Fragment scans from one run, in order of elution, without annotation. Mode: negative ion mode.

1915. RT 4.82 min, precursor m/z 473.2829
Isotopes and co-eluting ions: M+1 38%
<masses>473.2831 215.0713 60.9022 160.8414 452.9847 66.0560 69.9828</masses>
<heights>100 39 9 8 6 4 4</heights>

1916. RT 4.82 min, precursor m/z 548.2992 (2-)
<masses>283.2644 217.4563 480.3098 196.0368 60.6805 78.9578 102.2481 140.0118 268.3005 109.3361 235.5374 437.4164 214.4473 61.0171</masses>
<heights>100 29 20 18 13 10 10 9 8 8 8 8 7 7</heights>

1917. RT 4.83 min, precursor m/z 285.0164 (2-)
<masses>257.0214 264.9869 244.9836 216.9898 302.1887 60.9846 181.7741 91.7206 109.7291 66.1474 51.5975 58.9780</masses>
<heights>100 41 25 19 15 11 7 7 7 7 7 6</heights>

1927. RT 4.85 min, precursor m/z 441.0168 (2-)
<masses>441.0180 96.9590 215.6880 294.1496 160.8415 254.1548 60.8056 348.2010 384.1342 68.5750 63.6345 226.2520 68.0006 122.9748 430.8097 275.1499 126.9782 60.3891</masses>
<heights>100 29 27 14 13 13 7 7 6 4 4 4 4 4 4 4 4 4</heights>

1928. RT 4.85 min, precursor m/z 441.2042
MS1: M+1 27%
<masses>441.2033 96.9591 214.9419 214.9685 254.1546 160.8418 162.8385 294.1509 348.1958 60.9355 384.1328 299.2399 150.9630 167.8064 425.4020 73.0787 275.1743 276.2409</masses>
<heights>100 16 12 7 7 7 6 6 5 4 4 3 2 2 2 2 2 2</heights>

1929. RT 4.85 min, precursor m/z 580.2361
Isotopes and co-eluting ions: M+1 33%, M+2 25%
<masses>214.9437 78.9579 285.9788 302.2359 60.9337 196.0364 431.3597</masses>
<heights>100 49 22 22 20 15 11</heights>

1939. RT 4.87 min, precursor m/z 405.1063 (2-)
<masses>405.1043 126.8801 215.9847 125.8720 215.9591 60.7742 320.9936 223.5789 384.9959 154.8736 61.8980 389.4007 51.8876</masses>
<heights>100 71 41 34 20 18 11 11 10 9 9 9 8</heights>

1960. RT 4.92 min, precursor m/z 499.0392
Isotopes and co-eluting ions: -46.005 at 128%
<masses>453.0345 60.9819 292.8817 465.0974 96.9595 273.1381 298.7255 52.0546</masses>
<heights>100 25 19 16 15 14 13 12</heights>

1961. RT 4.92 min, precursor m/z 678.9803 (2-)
<masses>166.9918 60.9792 60.9760 585.0630 300.9877 490.5675 314.9853 327.5087 123.2131 51.5469 434.4739</masses>
<heights>100 41 36 30 27 27 26 26 25 24 24</heights>

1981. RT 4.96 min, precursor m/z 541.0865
<masses>497.0953 213.0144 188.8365 195.0257 112.0519 186.9170</masses>
<heights>100 81 8 8 8 8</heights>

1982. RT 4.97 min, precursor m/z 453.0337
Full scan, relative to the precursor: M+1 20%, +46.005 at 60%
<masses>453.0347 213.0142 281.2491 143.0111 392.9991 305.7328 78.1101</masses>
<heights>100 53 24 21 6 6 5</heights>

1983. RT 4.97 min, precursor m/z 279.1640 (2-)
<masses>279.1637 96.9591 217.5486 238.9931 259.0216 258.9971 218.9880 190.9935</masses>
<heights>100 53 7 5 4 4 3 2</heights>

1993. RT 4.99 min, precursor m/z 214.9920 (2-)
<masses>214.9925 194.9866 166.9918 122.8934 186.8970 125.8721 128.9948 218.9342 218.9567 195.0051 157.8627 116.9949 60.6256 96.9587 105.4032 149.0007 167.0093 175.9816 150.0473 184.2300 131.0119 69.5266 59.4531 98.7958</masses>
<heights>100 71 50 41 38 27 20 19 16 16 12 11 10 10 9 9 9 9 9 8 8 8 8 7</heights>

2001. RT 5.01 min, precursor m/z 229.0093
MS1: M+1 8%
<masses>229.0092 215.0706</masses>
<heights>100 1</heights>

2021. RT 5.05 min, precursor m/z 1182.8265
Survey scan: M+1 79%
<masses>215.6903 124.2489 186.1237 503.9772 508.4893</masses>
<heights>100 15 15 14 13</heights>

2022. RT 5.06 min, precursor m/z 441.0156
<masses>441.0174 254.1546 294.1494 384.1336 101.0598 348.1961 96.9587 381.2064 196.1131 266.1541 350.1762 238.1605 338.1394 365.2154 366.8701 266.9885 164.0388 51.0819</masses>
<heights>100 42 31 22 18 14 11 11 7 7 6 6 5 4 4 4 4 4</heights>

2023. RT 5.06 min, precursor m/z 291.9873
<masses>228.0250 291.9873 217.1635</masses>
<heights>100 97 6</heights>

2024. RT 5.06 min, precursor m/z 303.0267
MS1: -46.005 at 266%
<masses>257.0217 216.9888 282.9805 217.1697 262.9948 217.1443 254.9840 283.0048 89.9021 214.9907 79.9562 75.0205 187.8538</masses>
<heights>100 35 34 32 29 20 17 13 13 13 12 11 10</heights>

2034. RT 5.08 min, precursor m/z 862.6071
<masses>213.0143 60.9784 105.0639 172.9109 114.1155</masses>
<heights>100 84 39 35 33</heights>

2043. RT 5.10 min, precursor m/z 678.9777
<masses>166.9923 314.9877 440.2399 251.2887 440.7743 68.8783</masses>
<heights>100 24 22 21 21 19</heights>

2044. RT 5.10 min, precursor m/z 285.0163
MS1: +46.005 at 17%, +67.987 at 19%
<masses>257.0216 264.9903 244.9844 216.9884 178.9918</masses>
<heights>100 27 22 15 11</heights>

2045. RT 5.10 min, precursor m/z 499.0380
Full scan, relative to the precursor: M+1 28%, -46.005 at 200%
<masses>453.0326 213.0154 393.4705 81.0165 307.8035 375.3974 221.0045 272.1181 445.9401 50.0182</masses>
<heights>100 13 13 13 12 12 11 11 11 10</heights>

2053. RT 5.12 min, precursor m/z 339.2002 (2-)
<masses>339.1998 183.0120 216.6833 216.6569 318.9797 290.9871 278.9840 60.7224 250.9962 227.1882 60.7190 298.9928 210.4536 104.7496</masses>
<heights>100 10 5 4 4 3 3 3 2 2 2 2 2 2</heights>

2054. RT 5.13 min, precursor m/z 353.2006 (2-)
<masses>353.2007 96.9589 266.9859 302.1853 60.9812 216.4934 60.9780 312.9897 332.9772 76.1394 356.6964 171.1622</masses>
<heights>100 30 8 7 7 6 5 4 4 4 4 4</heights>

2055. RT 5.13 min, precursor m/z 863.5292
<masses>213.0135 60.9789 60.9758 435.0197 354.7216 380.4472 605.4586 178.9175</masses>
<heights>100 61 42 35 33 32 28 28</heights>

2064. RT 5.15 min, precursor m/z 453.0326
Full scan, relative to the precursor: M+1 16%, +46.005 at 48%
<masses>453.0340 213.0143 215.1045 143.0105 60.8963 160.9052 67.0141 239.0113 343.3781 93.0236 312.8286 133.0871</masses>
<heights>100 51 44 29 13 7 6 6 6 6 5 5</heights>

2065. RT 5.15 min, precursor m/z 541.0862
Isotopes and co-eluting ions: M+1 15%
<masses>497.0953 213.0140 215.0894 60.8952 249.7831 195.0246 136.9533 58.9167 50.9806</masses>
<heights>100 72 60 14 9 9 8 8 8</heights>

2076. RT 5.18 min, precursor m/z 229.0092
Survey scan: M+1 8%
<masses>229.0091</masses>
<heights>100</heights>

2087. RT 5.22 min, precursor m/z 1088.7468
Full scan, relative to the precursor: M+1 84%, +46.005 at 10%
<masses>197.1292 143.1180 155.0822 256.2031 893.6058 705.1151 186.1249 466.3758 932.6581 282.1801 1088.7418 101.0710 157.1342 330.6805 183.1127 126.9068</masses>
<heights>100 53 48 45 42 38 36 34 34 32 32 31 31 30 30 25</heights>

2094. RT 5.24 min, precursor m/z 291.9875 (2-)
<masses>291.9874 228.0251 215.6784</masses>
<heights>100 100 9</heights>

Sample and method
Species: Mus musculus
Instrument: Thermo Q Exactive HF-X Orbitrap
Study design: Mice carrying the p53 K316P mutation, which shifts p53 toward the cytoplasm, show higher liver lipid levels. Liver lipidomics compared four wild type and four K316P mutant mice to probe the mechanism.
Material: liver
Method: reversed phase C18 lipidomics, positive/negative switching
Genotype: p53 K316P mutant
Strain: C57BL/6J
Extract: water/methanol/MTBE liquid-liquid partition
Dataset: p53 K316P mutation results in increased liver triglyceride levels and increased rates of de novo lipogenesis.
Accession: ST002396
